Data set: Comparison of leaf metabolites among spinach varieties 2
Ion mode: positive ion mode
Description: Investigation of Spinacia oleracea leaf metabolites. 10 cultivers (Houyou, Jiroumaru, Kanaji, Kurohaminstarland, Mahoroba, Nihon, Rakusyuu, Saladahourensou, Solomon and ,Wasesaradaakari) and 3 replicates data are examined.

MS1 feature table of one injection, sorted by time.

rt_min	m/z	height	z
51.63	394.857	2.2e4	-
51.63	425.226	2.1e4	-
51.63	359.734	1.7e4	-
51.63	368.530	1.7e4	-
51.63	552.780	1.5e4	-
51.63	378.030	1.4e4	-
51.66	614.211	3.8e4	-
51.69	382.030	1.4e4	-
51.72	614.219	3.6e4	-
51.72	236.184	3.5e4	-
51.72	460.666	2.2e4	-
51.72	1080.548	1.4e4	3
51.74	552.814	3.2e4	-
51.77	394.868	2.9e4	-
51.77	789.722	2.8e4	-
51.77	425.241	2.5e4	-
51.77	502.553	2.5e4	-
51.77	921.336	2.2e4	-
51.77	368.543	2.1e4	-
51.77	345.510	1.4e4	-
51.80	691.015	3.1e4	-
51.80	460.680	2.0e4	-
51.80	502.560	1.9e4	-
51.80	469.354	1.8e4	-
51.80	368.548	1.3e4	-
51.83	614.238	3.0e4	-
51.83	381.036	1.8e4	-
51.86	1141.656	2.7e4	-
51.88	586.455	1.4e4	-
51.91	425.246	2.1e4	-
51.91	394.871	2.0e4	-
51.91	1093.591	1.9e4	1
51.94	552.808	3.5e4	-
51.94	460.674	2.3e4	-
51.94	378.031	1.5e4	-
51.94	541.614	1.4e4	-
51.97	691.024	3.5e4	-
51.97	732.562	3.5e4	1
51.97	552.823	2.5e4	-
51.97	921.354	2.0e4	-
51.97	394.876	2.0e4	-
51.97	502.567	1.7e4	-
51.97	1345.713	1.6e4	2
51.97	425.251	1.6e4	-
51.97	460.690	1.5e4	-
52.00	585.452	3.7e4	-
52.00	1089.637	3.6e4	1
52.00	1071.607	2.7e4	1
52.00	552.795	2.1e4	-
52.03	1120.726	1.8e4	-
52.03	1147.756	1.4e4	-
52.06	614.206	4.2e4	-
52.06	236.185	3.9e4	-
52.06	394.851	3.1e4	-
52.06	425.223	2.9e4	-
52.06	1381.903	2.3e4	-
52.06	345.498	1.5e4	-
52.09	614.192	2.5e4	-
52.09	394.857	2.2e4	-
52.09	425.230	1.9e4	-
52.09	460.664	1.8e4	-
52.09	552.776	1.7e4	-
52.14	1105.563	2.4e4	-
52.17	956.629	2.7e4	1
52.17	615.499	2.6e4	-
52.20	614.220	4.5e4	-
52.20	690.998	4.4e4	-
52.20	789.706	3.6e4	-
52.20	921.311	2.6e4	-
52.20	460.670	2.5e4	-
52.20	539.592	1.8e4	-
52.20	269.804	1.7e4	-
52.20	382.030	1.6e4	-
52.23	1271.723	1.7e4	-
52.26	1146.751	1.8e4	-
52.26	469.354	1.7e4	-
52.26	1279.708	1.3e4	2
52.28	691.022	4.0e4	-
52.28	614.245	3.8e4	-
52.28	394.877	3.2e4	-
52.28	789.737	2.9e4	-
52.28	921.354	2.2e4	-
52.28	584.423	2.0e4	-
52.28	394.883	1.5e4	-
52.28	401.284	1.3e4	-
52.31	1381.991	2.6e4	-
52.31	502.567	2.3e4	-
52.31	765.541	1.8e4	-
52.31	663.454	1.7e4	-
52.31	1039.487	1.5e4	-
52.34	601.425	1.7e4	-
52.34	607.256	1.5e4	-
52.34	541.617	1.3e4	-
52.37	614.217	2.9e4	-
52.37	1134.743	1.7e4	-
52.40	552.804	3.1e4	-
52.40	425.237	2.5e4	-
52.40	425.230	2.0e4	-
52.40	359.736	2.0e4	-
52.40	539.602	1.9e4	-
52.40	215.843	1.7e4	-
52.40	460.665	1.7e4	-
52.40	269.801	1.7e4	-
52.40	368.536	1.6e4	-
52.42	614.228	4.0e4	-
52.42	552.811	3.7e4	-
52.42	789.715	3.4e4	-
52.42	394.871	2.8e4	-
52.42	502.558	2.4e4	-
52.42	460.678	2.2e4	-
52.42	359.729	1.5e4	-
52.42	1197.676	1.5e4	-
52.42	539.610	1.4e4	-
52.42	179.869	1.3e4	-
52.45	614.211	3.1e4	-
52.45	789.696	2.8e4	-
52.45	614.200	2.2e4	-
52.45	381.036	1.9e4	-
52.45	552.781	1.9e4	-
52.45	359.740	1.6e4	-
52.45	502.533	1.4e4	-
52.48	921.326	2.7e4	-
52.48	394.861	2.7e4	-
52.48	806.577	1.5e4	-
52.48	757.525	1.4e4	-
52.51	775.535	2.2e4	-
52.51	1198.177	2.2e4	-
52.51	539.594	1.7e4	-
52.51	845.589	1.7e4	1
52.51	600.419	1.7e4	-
52.51	789.682	1.6e4	-
52.51	813.490	1.5e4	1
52.51	425.210	1.5e4	-
52.54	690.995	3.5e4	-
52.54	797.517	1.7e4	-
52.54	368.540	1.7e4	-
52.57	382.030	1.5e4	-
52.57	1198.677	1.4e4	-
52.60	812.418	1.8e4	-
52.60	607.292	1.7e4	1
52.63	614.235	3.9e4	-
52.66	552.817	3.0e4	-
52.66	789.725	2.9e4	-
52.66	502.562	2.1e4	-
52.71	691.027	3.5e4	-
52.71	789.741	2.8e4	-
52.71	394.880	2.6e4	-
52.74	614.254	3.0e4	-
52.74	1382.003	2.8e4	-
52.74	425.253	1.9e4	-
52.74	502.574	1.8e4	-
52.74	269.805	1.6e4	-
52.74	1080.882	1.5e4	-
52.77	552.827	2.6e4	-
52.80	394.883	2.2e4	-
52.86	552.810	2.9e4	-
52.86	1038.483	2.0e4	-
52.86	368.547	1.8e4	-
52.86	189.018	1.3e4	-
52.89	780.562	2.2e4	1
52.89	1041.484	1.8e4	-
52.89	469.354	1.6e4	-
52.91	541.282	4.5e4	-
52.91	691.003	3.6e4	-
52.91	1184.667	2.1e4	2
52.91	1126.685	1.9e4	-
52.91	787.476	1.7e4	-
52.91	541.616	1.7e4	-
52.91	819.572	1.5e4	-
52.94	789.713	2.6e4	-
52.94	921.330	2.1e4	-
52.94	1105.586	2.1e4	-
52.94	1357.790	2.0e4	1
52.97	587.468	2.3e4	1
52.97	749.520	1.5e4	-
53.00	1381.968	2.2e4	-
53.00	771.502	2.1e4	1
53.00	460.684	1.8e4	-
53.03	789.694	2.3e4	-
53.03	1185.672	1.7e4	-
53.08	425.226	2.0e4	-
53.08	502.538	1.8e4	-
53.11	690.992	3.8e4	-
53.11	502.544	2.0e4	-
53.11	921.309	2.0e4	-
53.11	1225.692	2.0e4	1
53.11	460.668	1.7e4	-
53.11	378.030	1.4e4	-
53.11	368.532	1.3e4	-
53.13	614.202	3.0e4	-
53.13	394.860	2.9e4	-
53.13	690.974	2.7e4	-
53.13	552.786	2.4e4	-
53.13	425.233	2.2e4	-
53.13	599.395	2.1e4	1
53.13	460.659	2.0e4	-
53.13	368.538	1.9e4	-
53.13	639.402	1.5e4	-
53.19	502.551	2.4e4	-
53.22	614.226	4.3e4	-
53.22	394.864	3.1e4	-
53.22	460.672	2.5e4	-
53.22	345.505	1.4e4	-
53.24	691.023	2.4e4	-
53.27	552.799	3.5e4	-
53.32	1110.621	2.7e4	2
53.38	541.281	3.9e4	-
53.38	600.422	2.2e4	-
53.38	812.420	1.7e4	-
53.38	394.852	1.7e4	-
53.43	565.405	3.0e4	-
53.43	921.327	2.3e4	-
53.43	1105.584	2.2e4	-
53.45	691.013	3.6e4	-
53.45	789.731	3.0e4	-
53.45	552.816	3.0e4	-
53.45	394.872	2.6e4	-
53.45	460.682	2.0e4	-
53.51	691.002	3.8e4	-
53.56	552.808	3.1e4	-
53.58	368.538	1.7e4	-
53.58	694.496	1.4e4	-
53.58	269.800	1.4e4	-
53.58	541.615	1.4e4	-
53.61	614.204	3.3e4	-
53.61	1105.566	2.3e4	-
53.61	539.602	1.4e4	-
53.64	552.795	4.0e4	-
53.64	394.858	3.6e4	-
53.64	425.232	3.4e4	-
53.64	789.701	3.3e4	-
53.64	1381.936	2.7e4	-
53.64	921.313	2.6e4	-
53.64	460.667	2.5e4	-
53.64	368.532	2.4e4	-
53.64	345.499	1.5e4	-
53.64	359.736	1.4e4	-
53.66	690.976	3.2e4	-
53.66	552.781	2.8e4	-
53.66	394.847	2.2e4	-
53.66	921.287	2.1e4	-
53.66	215.841	1.5e4	-
53.66	368.524	1.3e4	-
53.69	602.429	2.1e4	-
53.72	614.241	2.7e4	-
53.72	394.873	1.6e4	-
53.74	584.419	2.8e4	-
53.74	552.808	2.6e4	-
53.74	425.238	1.9e4	-
53.74	460.675	1.7e4	-
53.74	566.407	1.4e4	-
53.77	614.230	3.3e4	-
53.80	691.017	3.2e4	-
53.80	1381.956	2.6e4	-
53.80	921.327	2.1e4	-
53.80	425.247	2.0e4	-
53.80	368.547	1.3e4	-
53.82	789.715	2.8e4	-
53.85	1197.677	3.3e4	1
53.85	1152.561	2.2e4	-
53.85	921.292	1.8e4	-
53.85	1105.538	1.8e4	-
53.85	814.494	1.7e4	-
53.88	846.592	3.2e4	-
53.91	614.200	3.0e4	-
53.91	552.783	2.4e4	-
53.91	394.851	2.3e4	-
53.94	1150.565	2.3e4	-
53.96	654.510	2.0e4	1
53.96	862.603	1.5e4	1
53.99	813.491	3.2e4	-
54.02	1199.180	2.3e4	-
54.02	368.534	1.7e4	-
54.05	394.854	2.8e4	-
54.05	502.542	2.3e4	-
54.05	820.593	2.0e4	-
54.07	1385.812	2.7e4	-
54.07	876.618	2.1e4	-
54.10	1198.179	4.5e4	-
54.10	1151.568	1.5e4	-
54.10	1153.565	1.4e4	1
54.13	552.808	2.7e4	-
54.13	368.540	1.6e4	-
54.16	552.818	1.8e4	-
54.19	552.793	3.1e4	-
54.19	425.231	2.4e4	-
54.19	1134.743	1.8e4	1
54.21	425.225	2.0e4	-
54.25	789.696	3.0e4	-
54.25	541.282	2.7e4	-
54.25	502.536	2.2e4	-
54.25	565.404	1.3e4	-
54.27	1133.740	4.2e4	-
54.27	979.609	2.9e4	-
54.27	748.508	2.1e4	-
54.27	751.525	1.8e4	-
54.27	587.459	1.5e4	-
54.33	552.803	4.6e4	-
54.33	541.282	4.2e4	-
54.33	789.711	4.1e4	-
54.33	394.862	3.9e4	-
54.33	425.235	3.7e4	-
54.33	460.671	3.2e4	-
54.33	502.550	3.2e4	-
54.33	1105.576	3.0e4	-
54.33	921.323	3.0e4	-
54.33	368.539	2.6e4	-
54.33	345.506	1.9e4	-
54.33	1286.582	1.5e4	-
54.33	359.732	1.5e4	-
54.33	179.868	1.4e4	-
54.33	359.742	1.3e4	-
54.36	236.184	3.9e4	-
54.36	1147.756	1.5e4	-
54.39	993.624	2.3e4	1
54.39	614.246	2.1e4	-
54.39	552.823	1.9e4	-
54.39	394.878	1.4e4	-
54.39	502.568	1.3e4	-
54.42	750.523	3.1e4	-
54.42	614.207	2.7e4	-
54.42	690.981	2.7e4	-
54.42	909.557	2.6e4	1
54.42	932.541	2.1e4	-
54.42	747.523	2.0e4	-
54.42	764.574	1.8e4	-
54.42	1284.584	1.5e4	-
54.42	460.674	1.4e4	-
54.45	691.006	3.7e4	-
54.45	394.869	2.4e4	-
54.45	1146.753	2.1e4	-
54.45	1010.639	1.7e4	-
54.45	980.613	1.6e4	-
54.48	1265.188	3.8e4	2
54.48	691.017	3.5e4	-
54.48	460.681	1.9e4	-
54.48	502.560	1.9e4	-
54.48	425.248	1.5e4	-
54.48	368.546	1.4e4	-
54.50	931.537	4.0e4	-
54.50	614.236	2.9e4	-
54.50	552.815	2.8e4	-
54.50	789.727	2.7e4	-
54.50	394.873	2.2e4	-
54.50	1120.727	1.9e4	-
54.50	425.244	1.7e4	-
54.53	614.219	2.8e4	-
54.53	394.865	2.0e4	-
54.56	552.809	2.5e4	-
54.56	502.554	2.0e4	-
54.56	425.239	1.9e4	-
54.56	368.542	1.4e4	-
54.59	394.849	2.7e4	-
54.59	1264.686	2.6e4	-
54.59	940.599	2.6e4	-
54.59	425.221	2.4e4	-
54.59	502.532	2.3e4	-
54.59	368.528	2.2e4	-
54.59	378.030	1.4e4	-
54.62	1266.190	2.1e4	-
54.62	1272.727	1.5e4	-
54.65	947.511	2.4e4	-
54.65	425.226	1.8e4	-
54.68	690.956	2.9e4	-
54.68	552.767	2.3e4	-
54.68	425.210	1.3e4	-
54.71	663.454	1.3e4	-
54.73	614.209	4.2e4	-
54.73	690.983	4.1e4	-
54.73	552.793	3.4e4	-
54.73	789.691	3.0e4	-
54.73	1381.917	2.8e4	-
54.73	394.853	2.8e4	-
54.73	921.298	2.6e4	-
54.73	502.538	2.6e4	-
54.73	1105.552	2.4e4	-
54.73	1190.826	1.4e4	-
54.76	460.661	2.2e4	-
54.76	368.531	1.9e4	-
54.79	708.512	1.3e4	-
54.82	690.969	3.6e4	-
54.82	614.188	3.4e4	-
54.82	394.844	3.2e4	-
54.82	502.521	2.4e4	-
54.82	460.651	2.3e4	-
54.82	1040.480	1.9e4	-
54.82	812.416	1.8e4	-
54.87	789.708	2.9e4	-
54.87	921.325	2.9e4	-
54.87	368.540	1.6e4	-
54.90	394.863	2.2e4	-
54.90	502.547	2.0e4	-
54.90	1041.484	1.4e4	-
54.96	1039.487	1.4e4	-
55.01	789.720	2.7e4	-
55.01	203.098	1.4e4	-
55.04	921.304	4.3e4	-
55.04	425.229	4.3e4	-
55.04	1105.556	4.2e4	-
55.04	502.541	3.8e4	-
